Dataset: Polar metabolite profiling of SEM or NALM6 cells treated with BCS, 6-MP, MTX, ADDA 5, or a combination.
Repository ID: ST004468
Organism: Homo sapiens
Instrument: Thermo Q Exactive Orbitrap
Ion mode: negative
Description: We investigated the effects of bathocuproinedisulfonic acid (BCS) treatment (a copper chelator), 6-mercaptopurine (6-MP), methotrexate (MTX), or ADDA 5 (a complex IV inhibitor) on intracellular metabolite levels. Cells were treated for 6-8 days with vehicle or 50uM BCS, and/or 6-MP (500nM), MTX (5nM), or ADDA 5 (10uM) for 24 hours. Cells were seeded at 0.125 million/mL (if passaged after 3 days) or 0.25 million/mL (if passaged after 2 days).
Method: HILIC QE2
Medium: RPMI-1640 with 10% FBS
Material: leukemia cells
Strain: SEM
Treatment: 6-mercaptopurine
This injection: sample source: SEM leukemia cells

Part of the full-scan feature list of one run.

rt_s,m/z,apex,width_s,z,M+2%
599,154.052,4.1e5,19,-,-
599,213.002,3.7e5,13,-,-
599,175.087,3.7e5,9,-,-
599,155.036,2.9e5,19,-,-
599,341.045,2.7e5,17,-,-
599,364.070,2.7e5,18,-,-
599,290.100,2.2e5,9,-,-
599,214.073,1.9e5,15,-,-
601,257.981,2.0e6,4,1,17
601,275.041,1.6e6,19,1,-
601,413.067,1.5e6,24,-,-
601,165.061,9.1e5,20,-,-
601,175.019,9.1e5,10,-,-
601,175.019,7.0e5,6,-,-
601,319.031,6.1e5,16,1,-
601,174.965,5.5e5,16,-,-
601,249.062,4.3e5,18,-,-
601,307.989,4.0e5,3,-,-
601,138.987,4.0e5,7,-,-
601,381.046,3.6e5,11,-,-
601,446.034,2.3e5,13,1,-
601,137.026,1.9e5,34,-,-
601,138.003,1.8e5,16,-,-
602,289.020,3.0e5,15,-,-
602,458.040,2.6e5,17,-,-
602,248.078,4.4e5,12,-,-
602,160.042,2.4e5,28,-,-
602,232.047,2.2e5,22,-,-
602,197.997,2.0e5,7,-,-
602,264.072,1.8e5,16,-,-
604,274.057,1.0e6,22,1,-
604,365.084,6.5e5,12,1,-
604,191.011,2.8e5,13,-,-
604,229.036,2.7e5,10,-,-
604,200.998,1.9e5,48,-,-
605,136.042,5.3e5,25,-,-
605,267.072,3.1e5,14,-,-
605,346.056,2.0e5,13,-,-
607,386.066,4.4e5,19,-,-
607,382.080,3.6e5,15,1,-
607,98.025,3.5e5,104,-,-
607,447.090,2.8e5,19,-,-
607,427.026,2.6e5,17,-,-
607,381.543,2.3e5,13,2,-
607,110.992,2.2e5,53,-,-
607,219.052,1.9e5,16,-,-
607,293.176,1.8e5,142,-,-
608,457.056,7.2e5,22,1,-
608,481.040,3.0e5,12,2,-
608,243.026,1.9e5,16,-,-
608,323.029,1.7e5,9,-,-
610,339.057,8.1e5,16,1,-
610,318.095,7.0e5,10,-,-
610,129.015,3.9e5,7,-,-
610,191.092,2.6e5,7,-,-
610,230.067,2.4e5,41,-,-
611,302.534,2.0e6,12,2,-
611,191.011,6.1e5,10,-,-
611,76.970,4.1e5,106,-,-
611,186.954,2.9e5,15,-,-
611,129.059,2.4e5,12,-,-
611,279.948,1.9e5,12,-,-
612,365.054,2.2e5,25,-,-
613,218.031,5.6e5,26,-,-
613,128.000,3.9e5,53,-,-
613,113.007,1.7e5,15,-,-
614,613.143,3.1e5,12,-,-
614,543.034,2.1e5,14,-,-
614,103.004,5.6e5,88,-,-
614,217.017,5.0e5,23,-,-
614,393.038,3.4e5,12,-,-
614,385.052,3.1e5,14,-,-
614,520.991,3.0e5,16,-,-
615,566.114,2.4e5,19,1,-
616,341.073,1.5e6,18,1,-
616,112.014,1.1e6,20,-,-
616,441.050,5.8e5,16,-,-
616,512.090,5.4e5,17,1,-
616,361.018,4.3e5,6,-,-
616,584.125,3.0e5,16,1,-
616,251.018,2.8e5,15,-,-
616,232.946,2.1e5,3,-,-
616,303.084,2.1e5,13,-,-
616,290.052,1.7e5,10,-,-
617,131.000,1.6e6,19,-,-
617,443.014,8.9e5,18,1,-
617,423.040,8.0e5,16,-,-
617,73.029,7.2e5,19,-,-
617,343.029,4.7e5,13,-,-
617,405.029,4.0e5,16,-,-
617,89.013,3.4e5,18,-,-
617,86.987,3.1e5,19,-,-
617,299.039,2.0e5,16,-,-
617,193.036,1.9e5,16,-,-
617,461.024,1.7e5,19,-,-
618,361.040,3.8e5,16,-,-
618,88.012,1.9e6,19,-,-
618,425.004,1.2e6,18,1,-
618,281.028,5.3e5,16,1,-
618,217.036,5.2e5,53,-,-
618,530.100,4.7e5,16,1,-
618,208.047,4.1e5,25,-,-
618,502.980,3.4e5,9,-,-
618,375.069,3.2e5,12,-,-
618,635.043,3.0e5,13,-,-
618,87.030,2.9e5,18,-,-
618,157.015,2.7e5,12,-,-
618,755.079,2.3e5,9,-,-
618,341.975,2.3e5,13,-,-
618,187.026,2.1e5,41,-,-
620,599.021,3.6e5,14,1,-
620,367.071,1.7e5,26,-,-
620,135.031,2.4e6,22,-,-
620,227.962,1.1e6,21,-,-
620,129.026,6.3e5,16,-,-
620,421.073,6.1e5,12,1,-
620,617.033,5.6e5,12,-,-
620,465.089,4.6e5,27,-,-
620,86.001,3.3e5,20,-,-
620,181.063,2.4e5,16,-,-
620,205.000,2.4e5,44,-,-
620,129.031,2.3e5,12,-,-
620,191.006,2.2e5,7,-,-
620,118.024,2.0e5,18,-,-
620,557.113,1.9e5,10,-,-
620,183.031,1.7e5,10,-,-
620,398.058,1.7e5,10,-,-
621,428.950,5.4e5,21,-,-
621,183.972,2.0e6,22,-,-
621,147.025,6.7e5,22,-,-
621,152.982,5.2e5,29,-,-
621,86.033,4.5e5,16,-,-
621,193.063,3.3e5,12,-,-
621,558.096,3.2e5,7,-,-
621,519.075,2.2e5,10,1,-
621,327.047,2.2e5,11,-,-
621,539.069,1.9e5,9,-,-
621,601.071,1.8e5,14,1,-
621,185.988,1.7e5,49,-,-
621,377.034,1.7e5,12,-,-
623,366.068,1.3e6,25,-,-
623,294.083,1.5e6,28,1,-
623,393.049,5.2e5,3,-,-
623,129.026,5.0e5,10,-,-
623,151.053,4.5e5,15,-,-
623,276.073,4.3e5,12,-,-
623,307.989,3.3e5,4,-,-
623,163.053,2.5e5,18,-,-
623,343.042,2.1e5,15,-,-
623,114.021,2.0e5,46,-,-
624,155.001,3.5e5,7,-,-
624,504.009,3.3e5,9,-,-
624,289.068,3.0e5,12,1,-
624,142.016,2.0e5,36,-,-
624,255.063,2.0e5,10,-,-
624,615.017,2.0e5,7,1,-
624,122.026,1.9e5,22,-,-
624,162.042,1.7e5,7,-,-
625,368.009,5.4e5,16,-,-
626,170.047,6.7e5,18,-,-
626,216.052,2.5e5,28,-,-
626,204.052,2.2e5,15,-,-
627,406.032,2.2e6,13,-,-
627,424.042,2.1e6,13,-,-
627,440.999,6.4e5,10,1,-
627,422.990,2.3e5,14,-,-
627,399.042,8.3e5,13,1,-
627,417.053,7.8e5,9,1,-
627,166.016,5.8e5,12,-,-
627,189.022,4.1e5,13,-,-
627,421.024,3.6e5,12,-,-
627,574.091,3.3e5,17,-,-
627,520.004,2.9e5,9,1,-
627,234.062,2.3e5,27,-,-
627,251.041,1.7e5,12,-,-
629,233.012,2.9e5,14,-,-
629,518.975,1.8e5,13,-,-
630,184.026,1.1e6,13,1,-
630,228.997,1.0e6,17,1,-
630,201.005,9.8e5,19,-,-
630,119.000,5.4e5,18,-,-
630,140.037,5.1e5,18,-,-
630,72.993,4.9e5,10,-,-
630,169.015,2.4e5,34,-,-
630,325.078,2.3e5,14,-,-
631,260.041,2.1e5,19,-,-
632,437.019,1.4e6,13,1,6
632,190.073,3.2e5,31,-,-
632,456.993,2.4e5,14,-,-
632,77.013,2.3e5,15,-,-
632,596.073,2.1e5,16,-,-
633,76.012,6.4e5,16,-,-
633,154.982,4.1e5,15,-,-
633,75.007,2.3e5,9,-,-
634,438.983,4.7e5,11,-,-
635,459.001,3.6e5,12,-,-
635,453.994,3.3e5,12,1,-
638,86.025,3.2e5,15,-,-
638,303.055,3.0e5,25,-,-
638,232.047,2.2e5,21,-,-
639,80.965,8.1e5,215,-,-
641,323.062,7.8e5,17,1,-
641,333.060,5.9e5,12,1,-
641,351.094,2.8e5,47,-,-
641,407.083,2.5e5,24,1,-
642,302.052,2.3e6,25,-,-
642,385.063,3.3e5,3,-,-
642,259.023,1.9e5,15,-,-
642,172.026,1.9e5,21,-,-
643,335.976,5.6e5,22,-,-
643,579.964,5.6e5,22,-,-
643,125.026,3.2e5,18,-,-
645,580.956,3.6e5,20,-,-
645,369.031,2.3e5,12,-,-
645,107.025,1.7e5,15,-,-
646,578.961,2.3e6,21,-,-
646,161.047,1.5e6,13,1,-
646,349.023,7.8e5,12,1,-
646,319.012,7.4e5,9,1,-
646,394.032,7.0e5,11,-,-
646,379.966,4.6e5,22,1,11
646,365.054,3.5e5,9,1,-
646,333.028,2.5e5,9,-,-
648,377.017,2.2e6,12,1,4
648,392.016,1.2e6,20,-,-
648,362.006,8.4e5,9,-,-
648,321.028,2.1e5,18,-,-
648,106.024,7.3e5,16,-,-
648,376.021,6.3e5,12,-,-
648,394.016,6.0e5,21,1,-
648,198.987,2.7e5,16,-,-
648,348.026,2.3e5,12,-,-
648,318.016,2.1e5,7,-,-
648,193.036,1.8e5,18,-,-
648,396.972,1.8e5,15,-,-
649,453.089,3.0e5,19,-,-
649,121.042,3.2e5,16,-,-
649,445.054,2.8e5,10,1,-
651,345.058,2.2e6,12,1,4
651,243.063,1.6e6,13,1,-
651,242.055,3.8e5,12,-,-
651,350.073,3.5e5,18,-,-
651,183.042,3.0e5,13,-,-
651,236.042,2.6e5,10,-,-
651,139.053,2.6e5,18,-,-
651,291.017,1.8e5,10,-,-
652,422.039,2.7e5,12,-,-
652,283.057,2.2e5,11,-,-
652,192.052,1.6e6,12,1,-
652,465.089,1.5e6,13,1,4
652,356.063,3.7e5,10,-,-
652,213.053,2.8e5,19,-,-
652,134.047,2.5e5,9,-,-
652,359.007,2.4e5,10,-,-
654,365.037,3.8e5,15,1,-
654,257.042,1.9e5,14,-,-
655,391.033,1.8e6,3,1,-
655,294.083,1.2e6,3,1,-
655,503.055,1.2e6,3,1,-
655,338.073,1.0e6,10,1,-
655,361.023,9.2e5,3,1,-
655,320.063,8.3e5,3,1,-
655,319.079,6.3e5,3,1,-
655,606.075,5.0e5,3,-,-
655,364.992,4.9e5,3,-,-
655,304.061,4.7e5,3,1,-
655,322.078,3.8e5,9,-,-
655,275.089,3.6e5,3,-,-
655,413.084,2.8e5,3,-,-
655,375.038,2.6e5,3,-,-
655,274.057,2.4e5,3,-,-
655,360.026,2.4e5,3,-,-
655,477.101,2.4e5,4,-,-
655,452.106,2.3e5,3,-,-
655,248.078,2.0e5,5,-,-
655,449.106,2.0e5,3,-,-
655,261.073,1.9e5,3,-,-
655,146.047,1.9e6,6,-,-
655,88.988,1.8e6,6,-,-
655,96.970,1.3e6,53,-,-
655,276.073,1.2e6,3,-,-
655,367.052,9.5e5,3,1,-
655,135.058,8.5e5,6,-,-
655,170.995,8.2e5,12,-,-
655,258.062,6.5e5,3,-,-
655,390.037,5.2e5,3,-,-
655,351.057,4.7e5,3,-,-
655,151.053,4.5e5,13,-,-
655,138.987,4.2e5,6,-,-
655,385.063,3.9e5,3,-,-
655,229.083,3.7e5,4,-,-
655,230.067,3.3e5,3,-,-
655,381.049,2.9e5,3,-,-
655,240.052,2.7e5,3,-,-
655,78.959,2.5e5,15,-,-
655,245.078,2.3e5,3,-,-
655,116.037,2.3e5,34,-,-
655,304.069,2.2e5,3,-,-
655,218.031,2.2e5,10,-,-
655,434.095,2.2e5,3,-,-
655,206.031,2.0e5,30,-,-
655,123.058,1.9e5,25,-,-
655,255.063,1.8e5,13,-,-
655,290.100,1.8e5,21,-,-
655,256.047,1.8e5,2,-,-
655,169.063,1.8e5,15,-,-
657,266.088,1.3e6,12,-,-
657,100.040,4.5e5,98,-,-
657,289.033,2.2e5,12,-,-
658,389.017,2.8e5,13,-,-
658,452.050,2.3e5,11,-,-
660,118.016,3.4e5,16,-,-
660,237.026,2.1e5,19,-,-
660,149.010,1.9e5,12,-,-
660,361.042,1.7e5,16,-,-
661,306.083,2.5e5,10,-,-
661,273.025,2.3e5,17,-,-
661,426.982,1.7e5,23,-,-
663,332.063,1.2e6,18,1,-
663,208.047,3.5e5,12,-,-
663,306.052,3.1e5,18,-,-
663,197.010,1.9e5,18,-,-
663,440.999,1.8e5,12,-,-
663,423.257,1.8e5,11,-,-
664,379.033,1.1e6,30,-,-
664,534.970,6.4e5,17,-,-
664,135.036,2.5e6,13,-,-
664,135.026,2.0e6,9,-,-
664,117.021,1.7e6,7,-,-
664,438.983,1.4e6,13,-,-
664,135.073,1.2e6,9,-,-
664,647.006,9.4e5,11,1,7
664,135.024,8.1e5,12,-,-
664,78.959,4.4e5,9,-,-
664,213.079,1.7e5,55,-,-
665,437.019,1.6e6,34,1,-
666,426.021,2.2e6,15,-,-
666,735.982,1.9e6,13,1,-
666,88.988,1.6e6,18,-,-
666,89.024,1.5e6,28,-,-
666,72.993,6.6e5,6,-,-
666,282.020,6.4e5,13,2,-
666,367.487,4.0e5,13,1,-
666,378.037,3.3e5,24,-,-
666,545.969,2.7e5,16,1,-
666,278.057,2.5e5,19,-,-
666,311.062,2.4e5,15,-,-
666,573.107,2.0e5,12,-,-
667,415.037,1.7e6,16,1,-
667,264.474,4.7e5,10,-,-
667,134.049,9.5e5,18,-,-
667,157.013,6.1e5,44,-,-
667,350.042,4.4e5,40,-,-
667,582.077,1.7e5,19,-,-
668,422.794,2.4e5,10,-,-
669,279.053,1.1e6,28,1,23
669,263.976,8.2e5,15,-,-
669,392.904,7.7e5,17,-,-
669,422.993,5.6e5,25,-,-
669,71.014,5.3e5,10,-,-
669,304.982,5.0e5,49,-,-
669,737.983,4.2e5,13,-,-
669,303.036,3.3e5,19,-,-
669,439.985,2.7e5,10,1,-
669,281.464,2.2e5,6,-,-
669,367.988,2.1e5,7,2,-
669,422.985,2.1e5,19,-,-
670,352.041,2.0e5,35,-,-
670,134.990,1.4e6,15,-,-
670,307.048,1.0e6,21,-,-
670,422.999,4.2e5,19,-,-
670,427.026,3.3e5,10,1,-
670,307.067,2.2e5,16,-,-
670,206.935,1.9e5,10,-,-
670,105.758,1.8e5,25,-,-
672,363.069,1.8e6,24,1,-
672,266.052,3.5e5,10,-,-
672,112.990,2.0e5,31,-,-
672,458.040,1.9e5,15,1,-
672,380.036,1.9e5,22,-,-
673,351.038,1.4e6,41,-,-
673,402.996,6.2e5,15,1,-
673,459.001,3.1e5,28,1,-
673,334.042,3.0e5,13,-,-
673,423.255,1.9e5,5,-,-
674,127.005,8.2e5,24,-,-
674,363.038,3.7e5,21,-,-
674,176.021,2.5e5,9,-,-
676,104.036,2.6e5,16,-,-
676,308.979,2.3e5,12,-,-
677,309.047,3.6e5,12,-,-
677,261.073,1.8e5,19,-,-
677,87.009,1.1e6,19,-,-
677,368.009,9.2e5,13,1,5
677,291.084,8.0e5,34,-,-
677,319.044,1.8e5,10,-,-
679,333.058,1.8e5,13,-,-
680,335.074,1.2e6,15,1,-
680,132.032,1.6e6,10,1,-
680,175.037,1.1e6,10,-,-
